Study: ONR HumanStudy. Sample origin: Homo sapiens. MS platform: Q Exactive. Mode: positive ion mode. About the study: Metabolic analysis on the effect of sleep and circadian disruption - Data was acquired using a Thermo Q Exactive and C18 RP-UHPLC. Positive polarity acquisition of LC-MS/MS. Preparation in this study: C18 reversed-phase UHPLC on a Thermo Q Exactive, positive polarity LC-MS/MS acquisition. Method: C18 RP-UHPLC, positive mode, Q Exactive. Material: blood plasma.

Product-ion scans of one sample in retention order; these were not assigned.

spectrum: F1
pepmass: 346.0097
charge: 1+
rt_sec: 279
ProductMz;INTENSITY
112.0995;100
302.0184;43
217.0309;21
70.0661;19
229.9997;8
172.0309;8
123.1179;7
174.0102;7
114.9361;6
99.9486;5

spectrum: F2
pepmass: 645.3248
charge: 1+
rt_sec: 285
ProductMz;INTENSITY
469.2926;100
184.0759;43
470.3048;39
262.2561;30
214.2551;12
264.2716;11
451.2867;10

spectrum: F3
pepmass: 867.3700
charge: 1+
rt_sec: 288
ProductMz;INTENSITY
453.1665;100
437.1931;46
454.1703;27
438.1969;10
184.0760;5
455.1785;5

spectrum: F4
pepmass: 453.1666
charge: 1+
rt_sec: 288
ProductMz;INTENSITY
453.1671;100
184.0753;2
86.0968;2
104.1075;1
81.0704;1
293.7444;1
123.1177;1
98.0748;1
51.0434;1

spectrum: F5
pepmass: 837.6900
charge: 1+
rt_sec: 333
ProductMz;INTENSITY
184.0733;100
86.0964;34
146.9817;27
654.6204;7
124.9997;5
185.0768;5
655.6233;3
778.6131;3

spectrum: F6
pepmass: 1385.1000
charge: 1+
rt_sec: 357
ProductMz;INTENSITY
184.0733;100
146.9818;23
86.0964;17
185.0771;9

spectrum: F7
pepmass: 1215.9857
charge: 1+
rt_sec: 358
ProductMz;INTENSITY
619.4901;100
339.2501;75
620.4941;36
361.2325;14
340.2536;12
641.4694;7
621.5053;5
146.9826;3

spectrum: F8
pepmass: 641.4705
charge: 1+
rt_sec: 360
ProductMz;INTENSITY
361.2320;100
641.4715;25
362.2355;22
325.2103;4

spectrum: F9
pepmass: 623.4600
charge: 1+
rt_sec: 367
ProductMz;INTENSITY
623.4584;100
343.2263;26
344.2292;13
607.4708;12
325.2132;11
267.1349;10
341.3702;7
295.7030;7
216.7720;6
119.8640;6

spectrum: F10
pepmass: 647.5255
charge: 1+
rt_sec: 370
ProductMz;INTENSITY
367.2811;100
647.5256;93
339.2491;36
368.2926;24
264.2711;19
262.2552;6
79.0016;5
107.0862;5
57.0394;4

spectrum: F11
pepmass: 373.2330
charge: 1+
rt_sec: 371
ProductMz;INTENSITY
90.9766;100
327.2258;85
328.2371;10
150.8789;6
287.9445;6
68.9800;5

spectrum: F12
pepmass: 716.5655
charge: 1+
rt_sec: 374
ProductMz;INTENSITY
264.2681;100
184.0733;65
252.2722;20
265.2748;15
518.5035;6
282.2804;5
589.4020;5
95.0858;4
595.5159;4
81.0706;4

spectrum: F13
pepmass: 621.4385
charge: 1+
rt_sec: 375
ProductMz;INTENSITY
343.2214;100
341.2065;25
344.2249;19
323.1967;5
605.4586;3
264.2695;3

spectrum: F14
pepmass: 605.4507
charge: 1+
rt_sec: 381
ProductMz;INTENSITY
605.4510;100
87.0442;20
267.1342;15
95.0860;11
90.9775;9
335.3313;9
227.1055;8
93.0702;8
140.0269;7
376.3179;7

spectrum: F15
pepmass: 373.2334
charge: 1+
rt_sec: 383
ProductMz;INTENSITY
90.9765;100
327.2263;97
328.2356;28
373.2376;18
234.0727;5
155.0279;4
96.9992;4

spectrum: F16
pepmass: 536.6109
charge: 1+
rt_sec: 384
ProductMz;INTENSITY
497.2788;100
536.6146;85
282.2776;33
441.2243;16
281.2997;13
264.2699;6
57.0706;4
497.1724;4
440.8777;4
488.1776;3

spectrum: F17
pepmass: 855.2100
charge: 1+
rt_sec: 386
ProductMz;INTENSITY
184.0733;100
86.0967;14
146.9828;13
620.6032;6
309.7948;4
334.2337;4
154.1983;4
71.0063;4
54.0686;3

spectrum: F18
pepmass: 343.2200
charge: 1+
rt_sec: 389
ProductMz;INTENSITY
343.2219;100
90.9773;28
107.9673;12
299.1985;8
87.0443;7
143.8288;6
58.0180;5
64.9005;5

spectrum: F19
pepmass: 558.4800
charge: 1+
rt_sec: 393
ProductMz;INTENSITY
558.4851;100
287.1614;8
194.0214;7
158.9653;7
536.5034;7
152.0348;6
85.0841;6
55.9698;5

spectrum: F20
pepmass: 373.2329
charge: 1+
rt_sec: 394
ProductMz;INTENSITY
90.9765;100
327.2257;89
328.2353;20
265.2831;5
154.1314;4
170.9651;4
95.0861;4

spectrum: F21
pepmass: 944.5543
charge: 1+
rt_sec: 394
ProductMz;INTENSITY
146.9818;100
86.0964;40
625.5255;12
95.0862;5
81.0703;5
71.0861;4
67.0551;4
808.5980;4
83.0860;3
367.1305;3

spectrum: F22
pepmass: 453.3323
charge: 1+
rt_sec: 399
ProductMz;INTENSITY
187.0365;100
188.0427;11
90.9771;4
413.2716;3

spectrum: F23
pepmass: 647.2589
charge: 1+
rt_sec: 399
ProductMz;INTENSITY
164.9204;100
232.9078;33
142.9384;22
262.2570;3

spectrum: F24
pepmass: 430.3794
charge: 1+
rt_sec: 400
ProductMz;INTENSITY
165.0908;100
430.3798;59
164.0830;38
166.0942;15
205.1222;12
90.9765;6
163.1114;6
57.0702;5
158.9639;4
177.0907;4

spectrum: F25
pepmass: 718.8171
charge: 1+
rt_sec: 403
ProductMz;INTENSITY
184.0735;100
718.8136;40
86.0971;7
90.9771;5
193.8387;5
164.0652;4
78.9568;4
70.9481;3
82.8942;3

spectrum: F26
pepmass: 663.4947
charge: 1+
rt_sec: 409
ProductMz;INTENSITY
663.4952;100
337.2764;5
81.0705;5
398.1940;3
90.9772;3
69.0704;3
67.0550;3
57.0705;3
81.0459;2

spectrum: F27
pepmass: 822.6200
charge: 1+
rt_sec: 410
ProductMz;INTENSITY
184.0733;100
86.0964;33
146.9816;33
57.0705;4
162.9577;3

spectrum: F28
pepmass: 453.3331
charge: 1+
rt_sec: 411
ProductMz;INTENSITY
187.0366;100
453.3324;20
188.0424;14
90.9772;10
413.2715;4

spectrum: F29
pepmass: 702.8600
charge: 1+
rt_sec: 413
ProductMz;INTENSITY
226.9512;100
90.9765;56
158.9639;56
362.9318;15
184.0746;11
294.9405;6
456.1498;4
423.3327;4
227.9614;4
223.0297;3

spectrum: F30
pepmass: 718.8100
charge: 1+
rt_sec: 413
ProductMz;INTENSITY
184.0734;100
718.8124;53
226.9544;7
158.9654;7
146.9675;5
86.0967;5
204.8883;5
490.8208;5
463.1964;4
90.9772;4

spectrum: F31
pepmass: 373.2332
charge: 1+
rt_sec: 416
ProductMz;INTENSITY
90.9766;100
327.2262;88
373.2383;23
328.2358;19
81.0705;4
316.8382;4
105.0278;3
176.9373;3
149.1343;3

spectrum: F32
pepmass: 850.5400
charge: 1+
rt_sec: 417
ProductMz;INTENSITY
184.0734;100
146.9820;54
86.0964;42
125.0008;4
458.0073;4
109.1019;3
213.0968;3
239.8501;3

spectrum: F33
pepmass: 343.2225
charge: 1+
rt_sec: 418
ProductMz;INTENSITY
343.2216;100
90.9775;33
299.2002;25
87.0448;10
107.9676;6
90.8641;6
177.1116;5
264.9166;5
60.8966;5
57.0222;5

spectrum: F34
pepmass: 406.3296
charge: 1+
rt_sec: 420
ProductMz;INTENSITY
406.3291;100
360.3234;79
184.0732;57
135.0045;26
361.3329;22
184.8904;8
203.0685;8
262.2572;6
271.8920;5
324.1020;5

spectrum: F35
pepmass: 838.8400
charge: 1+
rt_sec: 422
ProductMz;INTENSITY
184.0733;100
226.9511;59
86.0964;31
158.9634;30
90.9766;29
146.9816;28
185.0779;11
294.9414;5
146.9720;5
362.9286;5

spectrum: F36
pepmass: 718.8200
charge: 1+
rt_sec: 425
ProductMz;INTENSITY
184.0733;100
718.8147;58
226.9534;13
86.0969;9
90.9773;7
125.0010;6
158.9656;5
439.4993;4
131.1393;4
625.4776;4

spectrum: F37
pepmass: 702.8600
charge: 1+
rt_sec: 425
ProductMz;INTENSITY
226.9513;100
90.9765;68
158.9639;60
184.0762;18
294.9417;10
226.9312;5
362.9317;5

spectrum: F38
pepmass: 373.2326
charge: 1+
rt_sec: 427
ProductMz;INTENSITY
90.9765;100
327.2263;96
373.2345;31
328.2347;18
249.9065;4
252.0884;4
63.0821;3
54.9152;3

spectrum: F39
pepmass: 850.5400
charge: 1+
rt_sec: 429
ProductMz;INTENSITY
184.0733;100
146.9819;48
86.0964;39
599.5086;5
185.0793;5
744.6950;4
667.1368;4
87.1004;4
302.1161;4
368.0153;4

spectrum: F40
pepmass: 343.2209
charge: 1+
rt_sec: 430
ProductMz;INTENSITY
343.2224;100
90.9772;27
299.1985;11
107.9676;7
87.0443;7
272.9348;4
97.0432;4
130.8439;4
51.0778;4
84.0743;4

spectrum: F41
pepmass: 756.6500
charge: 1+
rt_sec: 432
ProductMz;INTENSITY
264.2680;100
184.0733;72
236.2369;60
265.2715;23
237.2412;11
86.0965;10
282.2818;10
146.9839;9
252.2728;8
576.5809;7

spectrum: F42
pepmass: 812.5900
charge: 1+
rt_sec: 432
ProductMz;INTENSITY
184.0733;100
264.2678;18
86.0964;12
124.9998;5
185.0769;5
265.2711;4
146.9817;3

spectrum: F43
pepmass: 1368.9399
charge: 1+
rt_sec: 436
ProductMz;INTENSITY
495.2658;100
663.4562;72
551.3326;51
607.4028;46
439.2130;38
440.2107;27
146.9835;17
664.4688;16
383.1446;15
608.4037;14

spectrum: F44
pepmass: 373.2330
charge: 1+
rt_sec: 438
ProductMz;INTENSITY
90.9765;100
327.2262;88
373.2366;24
328.2349;20
327.1922;8
164.8295;3

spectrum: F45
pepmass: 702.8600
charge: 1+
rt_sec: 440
ProductMz;INTENSITY
226.9511;100
158.9638;72
90.9765;66
362.9332;13
184.0759;12

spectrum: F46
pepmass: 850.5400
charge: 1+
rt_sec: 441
ProductMz;INTENSITY
184.0733;100
146.9818;52
86.0972;34
57.0705;3
125.0008;3
69.0705;3
141.9630;3

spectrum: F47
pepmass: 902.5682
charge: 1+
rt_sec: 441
ProductMz;INTENSITY
146.9818;100
86.0964;51
184.0759;24
651.5353;7
754.4656;5
775.6511;5
778.5276;5
57.0706;4
353.0926;4
794.1475;4

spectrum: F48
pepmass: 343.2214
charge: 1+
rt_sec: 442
ProductMz;INTENSITY
343.2224;100
107.9678;20
90.9773;19
299.1992;10
87.0450;5
166.1984;4
87.9305;4
113.0712;4

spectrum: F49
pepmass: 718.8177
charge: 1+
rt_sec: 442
ProductMz;INTENSITY
184.0734;100
718.8160;42
226.9544;16
90.9771;9
158.9655;9
86.0969;5
708.4418;5
172.0264;4
127.0794;4
191.9013;4

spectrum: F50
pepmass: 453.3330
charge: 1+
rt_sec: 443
ProductMz;INTENSITY
187.0366;100
453.3324;21
188.0422;14
90.9773;13
413.2731;12
181.9507;5
89.0599;4
429.4264;3
59.0610;3
205.0494;3

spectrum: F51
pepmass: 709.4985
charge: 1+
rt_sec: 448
ProductMz;INTENSITY
641.5108;100
642.5157;39
90.9773;29
90.9718;6
691.6063;5
225.2179;4
77.9190;3

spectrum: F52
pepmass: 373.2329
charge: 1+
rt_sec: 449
ProductMz;INTENSITY
90.9766;100
327.2260;86
328.2363;21
314.0198;4
74.9389;4
232.2688;4
89.0398;3
216.1114;3

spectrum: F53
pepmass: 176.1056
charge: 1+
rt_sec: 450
ProductMz;INTENSITY
135.0792;100
176.1056;63
134.0714;50
82.0526;32
107.9668;20
94.0524;18
95.0603;16
88.0223;10
161.0839;9
108.0692;9

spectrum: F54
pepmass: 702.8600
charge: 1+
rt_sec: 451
ProductMz;INTENSITY
226.9513;100
158.9639;64
90.9765;61
362.9329;13
184.0760;11
430.9195;4
294.9413;3

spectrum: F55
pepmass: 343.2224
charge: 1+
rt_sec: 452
ProductMz;INTENSITY
343.2226;100
299.1989;22
90.9772;21
107.9671;16
87.0449;11
117.0202;7
335.9178;6
105.1440;5
98.9402;5
331.0569;5

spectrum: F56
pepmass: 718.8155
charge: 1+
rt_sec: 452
ProductMz;INTENSITY
184.0732;100
718.8134;39
226.9555;19
158.9659;9
90.9772;9
86.0969;8
107.9674;6
411.6733;4
243.9426;4
72.0254;4

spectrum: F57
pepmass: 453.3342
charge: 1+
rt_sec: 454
ProductMz;INTENSITY
187.0365;100
453.3405;19
90.9773;16
413.2716;7
188.0422;7
287.9984;4
323.7312;4
57.0703;4
70.0424;4

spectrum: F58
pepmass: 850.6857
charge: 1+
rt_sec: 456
ProductMz;INTENSITY
184.0734;100
146.9818;38
86.0964;36
125.0013;4
185.0792;4
850.6899;4

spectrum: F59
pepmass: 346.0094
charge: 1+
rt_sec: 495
ProductMz;INTENSITY
112.0994;100
302.0231;44
172.0308;22
217.0298;12
326.4030;9
313.1791;9
325.8698;9
322.8645;9
314.0836;7
114.9360;6
